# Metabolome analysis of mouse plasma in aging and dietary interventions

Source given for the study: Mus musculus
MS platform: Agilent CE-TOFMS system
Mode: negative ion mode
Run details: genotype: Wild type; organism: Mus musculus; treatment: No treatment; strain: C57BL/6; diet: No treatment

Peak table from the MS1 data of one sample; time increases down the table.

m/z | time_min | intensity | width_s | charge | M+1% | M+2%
61.499 | 5.54 | 1.8e3 | 7 | - | - | -
92.704 | 5.54 | 1.5e3 | 3 | - | - | -
61.244 | 5.55 | 2.3e3 | 5 | - | - | -
121.406 | 5.55 | 1.8e3 | 4 | - | - | -
118.691 | 5.55 | 1.6e3 | 9 | - | - | -
118.514 | 5.56 | 1.8e3 | 5 | - | - | -
60.921 | 5.57 | 2.5e3 | 6 | - | - | -
61.942 | 5.57 | 1.4e3 | 4 | - | - | -
94.995 | 5.57 | 1.3e3 | 6 | - | - | -
60.301 | 5.58 | 5.6e3 | 4 | - | - | -
120.894 | 5.59 | 2.4e3 | 5 | - | - | -
60.166 | 5.60 | 6.8e3 | 7 | - | - | -
121.201 | 5.60 | 2.3e3 | 6 | - | - | -
106.025 | 5.60 | 2.1e3 | 35 | - | - | -
60.184 | 5.61 | 6.7e3 | 11 | - | - | -
58.833 | 5.61 | 4.1e3 | 8 | - | - | -
60.699 | 5.61 | 3.2e3 | 7 | - | - | -
60.233 | 5.63 | 5.8e3 | 7 | - | - | -
60.509 | 5.63 | 3.9e3 | 4 | - | - | -
344.977 | 5.63 | 1.6e3 | 59 | - | - | -
682.030 | 5.63 | 1.5e3 | 7 | - | - | -
61.842 | 5.63 | 1.5e3 | 5 | - | - | -
60.962 | 5.64 | 2.4e3 | 5 | - | - | -
72.996 | 5.64 | 1.4e3 | 13 | - | - | -
134.043 | 5.65 | 2.7e3 | 41 | - | - | -
118.210 | 5.65 | 2.2e3 | 5 | - | - | -
61.518 | 5.65 | 1.7e3 | 9 | - | - | -
61.892 | 5.65 | 1.5e3 | 5 | - | - | -
61.272 | 5.66 | 2.1e3 | 6 | - | - | -
118.318 | 5.66 | 2.0e3 | 5 | - | - | -
121.778 | 5.66 | 1.4e3 | 5 | - | - | -
123.993 | 5.67 | 1.9e3 | 15 | - | - | -
106.021 | 5.67 | 1.9e3 | 7 | - | - | -
118.691 | 5.67 | 1.8e3 | 5 | - | - | -
72.993 | 5.68 | 1.5e3 | 10 | - | - | -
121.880 | 5.69 | 1.4e3 | 4 | - | - | -
118.932 | 5.70 | 1.7e3 | 7 | - | - | -
194.988 | 5.74 | 3.1e3 | 10 | - | - | -
91.036 | 5.74 | 2.3e3 | 7 | - | - | -
120.740 | 5.75 | 3.0e3 | 6 | - | - | -
92.548 | 5.75 | 1.9e3 | 5 | - | - | -
118.577 | 5.75 | 1.7e3 | 5 | - | - | -
121.521 | 5.76 | 1.7e3 | 7 | - | - | -
61.112 | 5.77 | 3.0e3 | 4 | - | - | -
58.562 | 5.78 | 3.1e3 | 4 | - | - | -
58.731 | 5.79 | 4.1e3 | 5 | - | - | -
121.393 | 5.79 | 2.0e3 | 7 | - | - | -
118.964 | 5.79 | 1.7e3 | 9 | - | - | -
60.627 | 5.80 | 3.5e3 | 5 | - | - | -
61.463 | 5.80 | 1.8e3 | 8 | - | - | -
121.829 | 5.80 | 1.4e3 | 5 | - | - | -
60.184 | 5.81 | 6.8e3 | 12 | - | - | -
60.206 | 5.81 | 6.2e3 | 7 | - | - | -
121.432 | 5.81 | 1.8e3 | 5 | - | - | -
682.024 | 5.81 | 1.7e3 | 63 | - | - | -
60.446 | 5.83 | 4.4e3 | 11 | - | - | -
294.981 | 5.84 | 2.1e3 | 9 | - | - | -
61.509 | 5.87 | 1.7e3 | 4 | - | - | -
65.998 | 5.87 | 1.4e3 | 12 | - | - | -
121.457 | 5.88 | 1.8e3 | 5 | - | - | -
118.558 | 5.88 | 1.7e3 | 6 | - | - | -
120.274 | 5.89 | 5.1e3 | 6 | - | - | -
66.001 | 5.89 | 1.4e3 | 25 | - | - | -
121.970 | 5.90 | 1.3e3 | 6 | - | - | -
58.686 | 5.91 | 4.1e3 | 5 | - | - | -
119.974 | 5.93 | 6.4e3 | 5 | - | - | -
194.984 | 5.93 | 3.3e3 | 13 | - | - | -
60.699 | 5.93 | 3.1e3 | 9 | - | - | -
62.027 | 5.93 | 2.4e3 | 9 | - | - | -
120.753 | 5.94 | 2.9e3 | 4 | - | - | -
61.135 | 5.94 | 2.6e3 | 5 | - | - | -
121.572 | 5.94 | 1.6e3 | 7 | - | - | -
121.836 | 5.94 | 1.3e3 | 6 | - | - | -
58.722 | 5.95 | 3.9e3 | 5 | - | - | -
60.609 | 5.95 | 3.5e3 | 7 | - | - | -
123.989 | 5.95 | 1.9e3 | 6 | - | - | -
61.957 | 5.96 | 1.3e3 | 6 | - | - | -
58.971 | 5.97 | 4.2e3 | 6 | - | - | -
123.993 | 5.97 | 1.8e3 | 17 | - | - | -
92.291 | 5.99 | 3.2e3 | 3 | - | - | -
60.817 | 5.99 | 2.6e3 | 5 | - | - | -
60.899 | 5.99 | 2.6e3 | 7 | - | - | -
120.184 | 6.00 | 7.2e3 | 5 | - | - | -
118.932 | 6.00 | 1.6e3 | 13 | - | - | -
61.883 | 6.00 | 1.4e3 | 7 | - | - | -
61.217 | 6.02 | 2.3e3 | 3 | - | - | -
60.184 | 6.03 | 6.7e3 | 11 | - | - | -
60.731 | 6.04 | 3.2e3 | 3 | - | - | -
60.772 | 6.04 | 3.0e3 | 6 | - | - | -
60.754 | 6.05 | 3.0e3 | 4 | - | - | -
61.263 | 6.05 | 2.1e3 | 9 | - | - | -
58.905 | 6.06 | 3.8e3 | 5 | - | - | -
106.024 | 6.06 | 2.0e3 | 13 | - | - | -
89.024 | 6.06 | 1.5e3 | 13 | - | - | -
61.372 | 6.08 | 1.9e3 | 3 | - | - | -
61.513 | 6.08 | 1.8e3 | 8 | - | - | -
91.036 | 6.08 | 1.4e3 | 4 | - | - | -
121.894 | 6.08 | 1.4e3 | 6 | - | - | -
118.577 | 6.09 | 1.8e3 | 4 | - | - | -
151.992 | 6.09 | 1.3e3 | 117 | - | - | -
